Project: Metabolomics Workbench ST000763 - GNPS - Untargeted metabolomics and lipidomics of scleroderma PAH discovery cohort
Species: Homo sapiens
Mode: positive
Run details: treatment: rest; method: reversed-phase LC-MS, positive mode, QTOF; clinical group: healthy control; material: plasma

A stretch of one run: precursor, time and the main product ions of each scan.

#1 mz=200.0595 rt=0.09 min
54.9861;655
98.9713;9999
139.9956;2092
158.9878;608
159.0258;1350

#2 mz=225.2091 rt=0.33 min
88.1133;1487
102.1278;9999
148.0764;2003
151.0322;804
151.0558;1433
179.0470;654
183.1191;1279
207.0445;2561
208.0957;671
225.2101;2152

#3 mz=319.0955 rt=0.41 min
94.9298;78
136.9392;1227
138.9381;1806
218.9438;441
220.9403;818
234.9183;99
236.9160;499
274.9099;110
319.0945;9999

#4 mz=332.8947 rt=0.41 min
136.9397;9999
234.1812;315
234.9164;8651
332.8951;3388

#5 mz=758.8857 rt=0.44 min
218.9517;2832
234.9159;3666
373.1352;1849
425.1355;9680
578.8973;3069
681.1152;2498
697.1248;7581
698.8158;3373
699.1158;9999
699.1815;4217

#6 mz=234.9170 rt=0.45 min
136.9399;9999
234.9163;2578

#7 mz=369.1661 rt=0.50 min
88.1111;373
105.0680;1660
136.9423;549
223.1052;431
279.0077;1327
281.0202;484
287.1152;367
309.1074;508
352.1757;406
369.1675;9999

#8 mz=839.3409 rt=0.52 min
425.1366;3503
453.1673;9999
839.3410;1193

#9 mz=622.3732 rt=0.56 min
119.0917;1211
208.1023;2018
208.1400;4469
208.1765;2356
219.1764;9999
337.0978;3084
337.1100;4539
415.2122;2927
437.1974;5129
604.3958;1285

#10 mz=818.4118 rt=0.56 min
119.0860;1177
135.0803;328
281.1385;633
387.1806;2707
404.2070;1504
415.2117;9999
432.2387;4472
818.4122;2209

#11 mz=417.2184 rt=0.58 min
119.0857;6987
120.0888;4763
121.0925;1204
135.0803;524
136.0842;380
417.2173;9999

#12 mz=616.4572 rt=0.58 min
202.1225;8656
202.2136;922
239.1490;662
286.1399;759
361.2901;862
371.2250;859
415.2558;1986
582.2380;919
583.2526;832
616.4614;9999

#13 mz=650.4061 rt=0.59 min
119.0864;537
219.1739;5058
236.1373;476
281.1370;194
415.2087;2226
432.2379;1052
437.1963;698
453.1668;335
454.1723;426
650.4044;9999

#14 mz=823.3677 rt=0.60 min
409.1609;2391
437.1934;9999
823.3639;2676

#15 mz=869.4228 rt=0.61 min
453.1668;4480
454.1708;6484
455.1678;9999

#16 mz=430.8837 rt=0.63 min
119.0831;1523
133.0646;9423
151.0744;796
279.1205;2634
297.1340;9999
311.1443;615
395.3076;1821
413.2025;1241
414.1948;2751
415.2166;2868

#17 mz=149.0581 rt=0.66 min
51.0240;291
65.0406;354
77.0397;4360
93.0384;286
105.0339;5556
105.0716;376
121.0273;281
133.0658;853
149.0596;9999

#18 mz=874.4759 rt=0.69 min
119.0855;662
415.2109;4155
432.2376;689
443.2052;2442
460.2685;9999

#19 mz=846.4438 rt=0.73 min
119.0858;1255
135.0807;493
281.1391;1174
295.1181;338
397.2013;354
415.2109;9999
432.2380;3349
846.4418;1254

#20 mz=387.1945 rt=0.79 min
83.0511;488
175.0157;2588
231.0785;494
275.0676;872
313.1185;1780
314.1241;3847
327.0799;526
331.1325;7094
370.1858;6450
387.1949;9999

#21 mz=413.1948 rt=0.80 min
105.0716;597
119.0844;906
129.0563;377
133.0644;9999
151.0745;424
157.0997;416
263.1263;2946
279.1221;6879
395.1928;907
413.1953;6972

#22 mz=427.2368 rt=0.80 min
59.0635;2384
101.1119;132
255.1327;157
262.9817;212
363.3254;249
391.3536;906
409.1960;265
409.3159;331
410.3250;232
427.2335;9999

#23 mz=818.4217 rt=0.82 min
119.0868;705
251.1269;721
252.1289;693
331.1367;970
387.1909;9999
404.2152;3230
415.2109;5346
416.2138;1564
417.2234;984
432.2389;1709

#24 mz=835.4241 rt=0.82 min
287.1453;324
420.2002;363
421.2192;9999
437.1942;2876
835.4173;5336

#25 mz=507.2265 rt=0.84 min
111.0888;996
319.2275;706
331.1314;2071
339.2473;1550
377.0964;1917
387.1788;777
395.0992;907
451.1657;9999
489.3601;1020
507.2321;1080

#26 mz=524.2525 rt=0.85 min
331.1313;1228
377.0909;483
387.1935;795
395.1010;2091
433.1543;766
451.1644;9999
507.2281;654
524.2536;1708

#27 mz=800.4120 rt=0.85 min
119.0859;973
281.1382;588
313.1196;933
369.1823;5141
386.2082;2771
415.2114;9999
432.2383;2199
800.4151;2600

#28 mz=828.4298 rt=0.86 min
119.0854;1432
263.1275;1726
397.2018;9999
414.2283;9936
415.2115;3149
432.2378;1308
437.1938;320
438.2054;314
460.2704;1371
828.4313;3205

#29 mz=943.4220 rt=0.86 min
437.1925;3776
438.1983;428
439.2003;372
473.1443;8070
529.2079;9999
529.3492;337
943.4113;7245

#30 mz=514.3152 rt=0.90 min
83.0877;151
100.1136;1676
119.0856;768
133.0849;91
135.0805;240
413.2051;123
415.2133;1587
454.1643;205
497.3673;507
514.3161;9999

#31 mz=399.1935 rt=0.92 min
119.0863;2276
199.0702;389
227.0470;1225
235.1451;598
283.1128;788
287.0698;2379
299.1634;611
338.9648;1174
343.1294;9999
399.1948;7343

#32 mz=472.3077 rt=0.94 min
74.0984;666
88.1135;5937
102.1274;409
119.0871;1191
133.0671;415
303.1529;409
412.1163;636
427.2054;2030
455.2190;868
472.3069;9999

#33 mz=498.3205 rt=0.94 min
100.1137;636
101.1090;709
102.1282;3222
425.1127;594
427.3438;367
438.1979;597
445.3358;655
481.1858;1015
481.3658;435
498.3170;9999

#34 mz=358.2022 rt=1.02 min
91.0554;736
149.0223;1805
205.0850;981
239.0670;210
256.9622;525
281.2177;168
309.2053;326
313.1439;3122
341.0946;2966
358.2004;9999

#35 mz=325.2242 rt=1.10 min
59.0627;9628
88.1142;744
98.9863;615
149.0237;522
223.1048;555
238.1572;787
265.1444;873
267.1774;753
307.2639;738
325.2269;9999

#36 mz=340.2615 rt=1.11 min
74.0982;9916
98.9825;699
102.1279;876
149.0197;317
213.1142;506
280.0457;725
283.1128;511
284.1185;913
305.2471;530
340.2613;9999

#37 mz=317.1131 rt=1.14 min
81.0711;394
136.9320;682
196.9158;716
246.2366;686
256.8929;584
256.9681;2986
264.2421;1006
282.2488;2046
300.2624;631
317.1178;9999

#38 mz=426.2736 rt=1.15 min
88.1131;8368
100.1134;6737
133.0648;6964
134.0650;2257
135.0803;3778
291.1587;3882
292.1653;9999
373.3154;6593
409.2018;3287
409.2895;5919

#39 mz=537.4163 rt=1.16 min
105.0688;1415
450.1455;2114
479.1989;1854
484.3787;1316
501.3894;1561
502.3972;3349
519.4130;2805
520.2417;9999
520.4070;4318
537.4125;5214

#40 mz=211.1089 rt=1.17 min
80.9748;1904
98.9855;9999
127.0498;795
149.0578;1292
152.0728;435
211.1075;7025

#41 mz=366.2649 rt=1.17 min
88.1131;9999
100.1133;720
279.0962;911
366.2634;3342

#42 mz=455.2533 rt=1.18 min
59.0631;5097
59.0836;160
119.0857;407
133.0668;170
384.3375;163
395.3474;231
397.2061;265
401.3296;533
419.3551;442
455.2536;9999

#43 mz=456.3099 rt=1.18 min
59.0633;9999
60.0668;1153
60.0811;1134
88.1149;2490
156.1386;9401
263.1301;2627
393.3333;2066
397.1964;6344
403.3149;1395
439.3349;2061

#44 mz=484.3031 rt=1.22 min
88.1136;3026
184.0721;1995
263.2343;1199
389.3425;1704
403.3643;2336
413.3409;2465
421.3706;1279
431.3495;5511
449.3673;6040
467.3733;9999

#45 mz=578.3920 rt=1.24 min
184.0733;1505
502.3282;634
520.3401;9999
578.3923;1410

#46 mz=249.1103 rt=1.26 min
79.0524;334
105.0702;1271
133.0639;9999
143.0769;399
249.1139;3938

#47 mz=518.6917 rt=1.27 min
88.1135;9999
104.1077;2133
184.0720;5669
455.1787;4458
455.1942;2971
459.2534;5971
500.3200;1558
501.3955;6240

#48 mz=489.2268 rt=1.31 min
59.0634;2519
119.0839;519
133.0645;1036
134.0670;421
249.1121;1039
250.1173;801
416.2152;710
431.1726;484
472.2803;1208
489.2281;9999

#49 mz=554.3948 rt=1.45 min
184.0734;2798
478.3289;517
496.3401;9999
554.3928;1629

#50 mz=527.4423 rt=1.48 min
59.0624;2059
104.1070;565
184.0698;768
467.1329;428
468.2877;356
509.2791;371
510.3098;1238
510.3511;330
518.3210;451
527.4416;9999

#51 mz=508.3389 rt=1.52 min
104.1091;490
184.0734;1929
460.2454;206
467.1757;130
473.3731;183
490.3258;1063
491.3738;154
497.3422;432
498.3383;147
508.3367;9999

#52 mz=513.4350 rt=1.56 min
89.0617;1841
133.0858;3120
134.0906;1075
177.1115;1432
178.1162;635
221.1378;386
239.1492;426
327.2011;9525
328.2049;9999
496.3926;3720

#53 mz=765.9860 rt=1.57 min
459.2466;2411
518.3210;9999
519.3161;311
765.9866;2041

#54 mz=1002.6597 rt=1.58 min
459.2396;84
478.3230;89
496.3366;803
510.3529;111
518.3204;623
534.2955;235
754.9947;141
991.6688;2474
992.6829;237
1002.6534;9999

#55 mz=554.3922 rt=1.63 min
184.0732;1316
478.3300;784
496.3405;9999
554.3946;1249

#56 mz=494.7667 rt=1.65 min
88.1130;4468
183.0415;3397
184.0742;4158
229.0043;2172
431.1877;1625
435.1677;9999
435.2313;1224
477.2200;3632
478.2120;1997
478.3146;1711

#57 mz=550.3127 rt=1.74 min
119.0858;3271
133.0648;792
184.0729;4973
235.1496;755
237.1648;2298
279.1234;800
309.1321;1243
413.1992;1072
435.1699;1205
533.2915;9999

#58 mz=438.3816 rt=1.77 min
89.0603;836
133.0849;729
239.1490;5329
319.1964;2933
351.2222;654
375.3196;652
378.2280;1075
385.3070;1061
403.3105;985
421.3508;9999

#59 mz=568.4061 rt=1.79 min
184.0729;3264
492.3442;380
510.3551;9999
568.4087;2025

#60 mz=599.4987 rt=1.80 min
59.0626;903
219.1757;181
319.1941;4104
470.2213;218
512.3630;252
526.2888;231
581.4332;149
599.4954;9999

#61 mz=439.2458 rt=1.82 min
133.0651;384
135.0818;679
159.1154;378
207.1013;455
263.1250;589
305.1758;336
319.1952;9999
379.2135;1538
422.3537;333
439.2479;6884

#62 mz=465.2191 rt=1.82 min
119.0834;817
197.0690;859
220.1257;3125
223.1500;971
235.1478;9999
237.1619;1617
281.1108;1473
313.1320;1188
331.1463;4763
465.2133;2783

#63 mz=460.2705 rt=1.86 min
119.0869;3481
135.0808;1072
285.1684;262
401.1929;1266
415.2099;5537
417.2464;396
419.1232;794
419.1678;437
443.2450;245
460.2684;9999

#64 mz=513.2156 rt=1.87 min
457.1513;9999
513.2145;3386

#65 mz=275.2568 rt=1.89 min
89.0574;1102
107.0734;1409
113.9544;4392
113.9883;1870
154.9789;9999
174.0035;2309
214.9974;1284
215.0397;3567
234.1230;1191
256.9568;1559

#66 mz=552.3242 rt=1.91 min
88.1131;2306
119.0831;224
237.1628;455
297.2395;204
299.1491;307
395.0994;352
517.3876;538
535.2869;205
535.3138;923
552.3237;9999

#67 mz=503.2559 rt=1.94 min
171.1182;612
175.0140;465
227.0459;548
283.1057;383
313.1214;3716
369.1804;415
443.2497;328
444.2495;488
447.1914;5639
503.2544;9999

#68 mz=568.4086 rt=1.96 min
184.0731;1174
492.3440;735
510.3552;9999
568.4091;1439

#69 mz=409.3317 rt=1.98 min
149.0227;755
151.0741;859
163.0713;420
165.0904;813
177.0893;448
179.1034;793
219.1373;401
279.1931;477
293.2098;438
409.3269;9999

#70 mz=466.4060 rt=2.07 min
239.1505;1531
279.2336;558
389.3401;450
395.3352;346
403.3574;1069
413.3401;1378
421.3523;325
431.3547;1857
449.3647;2228
466.4092;9999

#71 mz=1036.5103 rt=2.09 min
119.0862;383
397.1997;648
411.1809;348
531.2740;9999
548.3003;4160
1036.5068;3154

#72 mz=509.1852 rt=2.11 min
223.0494;670
279.1110;403
321.0264;555
379.1062;385
380.1019;721
397.0584;386
436.1640;503
453.1236;1237
492.2230;856
509.1844;9999

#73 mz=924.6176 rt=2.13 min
195.1220;2856
377.3266;5888
394.3525;9999
531.2733;514
924.6163;1919

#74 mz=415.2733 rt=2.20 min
119.0849;382
295.1941;9999
355.2164;1942

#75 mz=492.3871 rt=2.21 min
141.0186;3409
159.0275;2990
251.0440;2965
251.2018;3005
307.1094;3948
363.1719;9744
419.2307;5675
457.3604;3950
475.2967;9991
475.3749;9999

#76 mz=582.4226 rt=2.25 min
184.0729;1092
506.3618;674
524.3700;9999
582.4238;1479

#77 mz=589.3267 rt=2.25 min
59.0635;1170
311.2587;69
487.2820;58
531.2810;128
546.3593;93
587.4542;62
589.3271;9999

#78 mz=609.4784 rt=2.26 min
184.0715;3344
295.1931;9999
489.3193;3224
546.3467;2665
551.2312;2615
551.4332;7747
556.4515;2814
574.4486;9145
592.4554;2645
592.4774;2516

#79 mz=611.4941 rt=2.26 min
184.0725;810
295.1948;1482
506.3604;607
524.3705;9999
551.4313;1481
576.4688;750
594.4792;706

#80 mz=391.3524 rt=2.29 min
149.0234;9999
167.0333;1626
279.1560;976
391.3544;1273

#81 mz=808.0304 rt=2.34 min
487.2787;2212
546.3532;9999
547.3581;356
808.0345;2118

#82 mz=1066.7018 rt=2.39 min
104.1074;76
487.2818;112
524.3712;141
546.3528;1776
547.3517;187
548.3591;82
805.0259;175
805.5256;59
1047.7285;59
1066.7073;9999

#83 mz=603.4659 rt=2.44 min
321.2104;9999
603.4668;9096

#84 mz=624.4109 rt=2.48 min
59.0629;2284
184.0735;469
259.0050;257
504.2991;448
520.2674;364
562.3229;378
607.4458;295
607.4754;590
617.4824;264
624.4122;9999

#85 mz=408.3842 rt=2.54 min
89.0614;1660
133.0865;1830
149.0241;316
151.0966;353
177.1117;559
195.1229;9999
391.3417;6762

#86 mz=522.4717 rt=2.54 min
88.1135;4518
184.0721;3326
486.3638;471
487.3884;472
487.4215;1652
504.3431;480
504.4084;720
505.2278;1120
505.4337;801
522.4710;9999

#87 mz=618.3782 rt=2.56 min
88.1135;3464
119.0853;113
340.2533;106
531.2753;486
618.3772;9999

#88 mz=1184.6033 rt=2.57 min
397.2013;529
531.2740;9999
548.3005;1207
637.3043;465
1184.5973;3745

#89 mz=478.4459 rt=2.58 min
88.1127;8739
418.1837;374
442.3611;308
478.4453;9999

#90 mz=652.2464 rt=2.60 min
184.0706;1140
579.2311;706
635.2904;9999
637.3044;640
644.3261;535

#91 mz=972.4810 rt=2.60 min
525.1815;315
581.2433;1865
637.3048;9999
638.3127;1300
654.3323;3667
655.3373;393
972.4810;2199

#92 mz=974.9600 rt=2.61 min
581.2421;1484
637.3054;9999
638.3065;1782
639.3107;615
640.3119;406
654.3314;1878
659.2871;7372
660.2913;730
966.4462;386
974.9592;5844

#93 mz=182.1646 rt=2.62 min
58.0709;380
84.0812;4116
99.0938;4467
101.1058;2507
123.0582;2213
141.1327;889
165.1191;3203
182.1649;9999

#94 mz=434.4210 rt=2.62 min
88.1132;9999
351.1780;634
351.2085;476
378.0939;1316
416.3595;518
417.2110;345
417.3004;864
417.3205;346
417.3442;518
434.4226;7734

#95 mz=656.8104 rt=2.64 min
525.1808;841
527.1851;717
581.2419;3571
582.2473;842
583.2477;3254
637.3035;9999
639.3098;9027
640.3093;2490
654.3313;1429
656.8074;2780

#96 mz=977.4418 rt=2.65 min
659.2858;9999
660.2852;592
977.4336;7231

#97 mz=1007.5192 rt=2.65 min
369.2963;4480
370.3013;4511
371.3014;1551
581.2350;1200
637.3036;9999
638.3026;1363
654.3322;2783
724.4030;7851
947.5161;3322
1007.5184;2717

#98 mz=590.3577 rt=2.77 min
59.0634;8830
60.0651;610
119.0863;2329
133.0625;401
263.1267;817
397.2010;1396
411.1775;854
531.2731;9999
532.2767;363
573.4592;364

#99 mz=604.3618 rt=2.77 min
74.0977;2206
119.0854;375
184.0735;172
323.2796;364
324.2862;243
411.1853;257
531.2738;1971
559.3235;120
569.3989;242
604.3607;9999

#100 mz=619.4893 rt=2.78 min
88.1130;1294
89.1162;224
339.2501;1024
532.2788;93
617.5173;54
619.4891;9999
